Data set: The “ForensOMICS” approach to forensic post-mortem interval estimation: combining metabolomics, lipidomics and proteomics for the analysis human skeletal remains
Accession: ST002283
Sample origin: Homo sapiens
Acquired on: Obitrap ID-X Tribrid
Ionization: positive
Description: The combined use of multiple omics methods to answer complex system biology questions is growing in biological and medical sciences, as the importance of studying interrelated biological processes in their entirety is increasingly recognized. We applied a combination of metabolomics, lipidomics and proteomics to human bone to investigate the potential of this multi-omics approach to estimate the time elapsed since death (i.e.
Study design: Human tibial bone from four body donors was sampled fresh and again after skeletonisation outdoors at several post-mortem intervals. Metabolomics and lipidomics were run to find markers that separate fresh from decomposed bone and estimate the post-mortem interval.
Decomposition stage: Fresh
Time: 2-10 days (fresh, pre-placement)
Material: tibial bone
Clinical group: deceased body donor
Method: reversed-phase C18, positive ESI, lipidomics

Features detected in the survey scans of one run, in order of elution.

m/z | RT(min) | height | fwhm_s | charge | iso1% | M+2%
709.4471 | 1.56 | 2.0e6 | 3 | 2 | 50 | -
797.4995 | 1.56 | 1.9e6 | 3 | - | - | -
687.4341 | 1.56 | 1.8e6 | 4 | 2 | 55 | -
775.4865 | 1.56 | 1.7e6 | 5 | 1 | 34 | -
790.5905 | 1.56 | 1.5e6 | 3 | - | - | -
753.4734 | 1.56 | 1.4e6 | 5 | - | - | -
688.5221 | 1.56 | 1.3e6 | 2 | - | - | -
621.3944 | 1.56 | 1.2e6 | 3 | 2 | 63 | -
672.4109 | 1.56 | 1.2e6 | 5 | - | - | -
571.4622 | 1.56 | 1.2e6 | 7 | - | - | -
732.5485 | 1.56 | 1.1e6 | 3 | - | - | -
731.4606 | 1.56 | 1.0e6 | 5 | 2 | 100 | -
716.4375 | 1.56 | 9.7e5 | 4 | 2 | 76 | -
650.3978 | 1.56 | 9.6e5 | 6 | - | - | -
538.0126 | 1.56 | 9.0e5 | 6 | - | - | -
738.9525 | 1.56 | 8.5e5 | 5 | - | - | -
584.3578 | 1.56 | 8.4e5 | 8 | - | - | -
742.9040 | 1.56 | 8.4e5 | 5 | - | - | -
552.6879 | 1.56 | 8.1e5 | 4 | - | - | -
599.3815 | 1.56 | 7.9e5 | 7 | 2 | 107 | -
606.3714 | 1.56 | 7.7e5 | 3 | 2 | 69 | -
798.0011 | 1.56 | 7.5e5 | 5 | - | - | -
775.9881 | 1.56 | 7.5e5 | 8 | 2 | 78 | -
584.4749 | 1.56 | 7.2e5 | 5 | - | - | -
903.9625 | 1.56 | 7.0e5 | 2 | - | - | -
973.4940 | 1.56 | 6.9e5 | 5 | - | - | -
523.0027 | 1.56 | 6.8e5 | 7 | - | - | -
1060.5336 | 1.56 | 5.7e5 | 3 | - | - | -
694.4235 | 1.57 | 7.4e5 | 7 | 2 | 91 | -
577.3683 | 1.57 | 7.3e5 | 6 | 2 | 62 | -
478.9768 | 1.59 | 6.1e5 | 7 | - | - | -
663.3428 | 1.59 | 5.7e5 | 3 | - | - | -
808.4370 | 1.59 | 5.4e5 | 3 | - | - | -
791.4067 | 1.60 | 6.8e5 | 3 | - | - | -
628.3842 | 1.61 | 1.8e6 | 3 | - | - | -
692.4084 | 1.61 | 1.3e6 | 3 | - | - | -
643.4080 | 1.61 | 1.2e6 | 6 | 2 | 73 | -
927.4646 | 1.61 | 9.9e5 | 4 | - | - | -
692.3751 | 1.61 | 9.5e5 | 4 | - | - | -
672.9128 | 1.61 | 8.4e5 | 5 | - | - | -
496.3856 | 1.61 | 8.1e5 | 3 | - | - | -
706.3582 | 1.61 | 7.7e5 | 4 | - | - | -
513.4208 | 1.61 | 7.6e5 | 3 | - | - | -
817.4184 | 1.61 | 7.3e5 | 6 | - | - | -
593.3062 | 1.61 | 7.3e5 | 2 | - | - | -
555.3554 | 1.61 | 7.3e5 | 4 | - | - | -
776.3977 | 1.61 | 7.2e5 | 5 | - | - | -
562.3441 | 1.61 | 7.2e5 | 3 | - | - | -
650.8988 | 1.61 | 7.1e5 | 6 | - | - | -
720.3693 | 1.61 | 6.8e5 | 4 | - | - | -
743.4046 | 1.61 | 6.7e5 | 5 | - | - | -
667.3458 | 1.61 | 6.6e5 | 5 | - | - | -
727.8744 | 1.61 | 6.6e5 | 4 | - | - | -
628.8859 | 1.61 | 6.3e5 | 4 | - | - | -
766.3828 | 1.61 | 6.3e5 | 3 | - | - | -
876.4632 | 1.61 | 6.1e5 | 3 | - | - | -
694.3809 | 1.61 | 5.8e5 | 3 | - | - | -
533.3421 | 1.61 | 5.8e5 | 6 | - | - | -
718.3538 | 1.61 | 5.7e5 | 4 | - | - | -
763.4158 | 1.61 | 5.5e5 | 6 | - | - | -
926.4770 | 1.61 | 5.3e5 | 3 | - | - | -
652.4133 | 1.62 | 3.1e6 | 4 | 1 | 46 | -
740.4662 | 1.62 | 2.0e6 | 3 | - | - | -
784.4918 | 1.62 | 1.5e6 | 3 | - | - | -
828.5181 | 1.62 | 8.4e5 | 4 | - | - | -
872.5440 | 1.62 | 7.5e5 | 6 | - | - | -
805.4213 | 1.62 | 6.8e5 | 2 | - | - | -
696.4394 | 1.63 | 2.2e6 | 3 | - | - | -
746.5645 | 1.63 | 1.7e6 | 3 | - | - | -
651.3501 | 1.63 | 1.1e6 | 4 | - | - | -
847.4312 | 1.63 | 9.6e5 | 4 | - | - | -
708.3739 | 1.63 | 9.0e5 | 6 | - | - | -
696.3689 | 1.63 | 9.0e5 | 2 | - | - | -
722.3853 | 1.63 | 8.7e5 | 6 | - | - | -
635.3162 | 1.63 | 8.6e5 | 4 | - | - | -
793.4246 | 1.63 | 8.5e5 | 4 | - | - | -
467.2633 | 1.63 | 8.0e5 | 4 | - | - | -
653.3660 | 1.63 | 7.8e5 | 3 | - | - | -
807.4368 | 1.63 | 7.5e5 | 3 | - | - | -
665.3669 | 1.63 | 7.4e5 | 7 | - | - | -
679.3443 | 1.63 | 7.2e5 | 4 | - | - | -
680.3741 | 1.63 | 7.1e5 | 5 | - | - | -
750.3802 | 1.63 | 7.1e5 | 4 | - | - | -
611.3176 | 1.63 | 7.1e5 | 3 | - | - | -
744.3698 | 1.63 | 6.7e5 | 4 | - | - | -
663.3493 | 1.63 | 6.6e5 | 5 | - | - | -
637.3322 | 1.63 | 6.4e5 | 3 | - | - | -
657.3369 | 1.63 | 6.2e5 | 5 | - | - | -
699.3872 | 1.63 | 6.1e5 | 7 | - | - | -
666.3613 | 1.63 | 6.1e5 | 6 | - | - | -
761.3979 | 1.63 | 6.0e5 | 4 | - | - | -
742.3889 | 1.63 | 5.9e5 | 8 | - | - | -
608.3412 | 1.63 | 5.8e5 | 10 | - | - | -
844.4392 | 1.63 | 5.7e5 | 5 | - | - | -
873.4573 | 1.63 | 5.6e5 | 5 | - | - | -
737.3985 | 1.63 | 5.6e5 | 7 | - | - | -
489.3164 | 1.63 | 5.5e5 | 4 | - | - | -
596.3049 | 1.63 | 5.4e5 | 4 | - | - | -
781.4253 | 1.63 | 5.4e5 | 5 | - | - | -
751.4138 | 1.63 | 5.4e5 | 5 | - | - | -
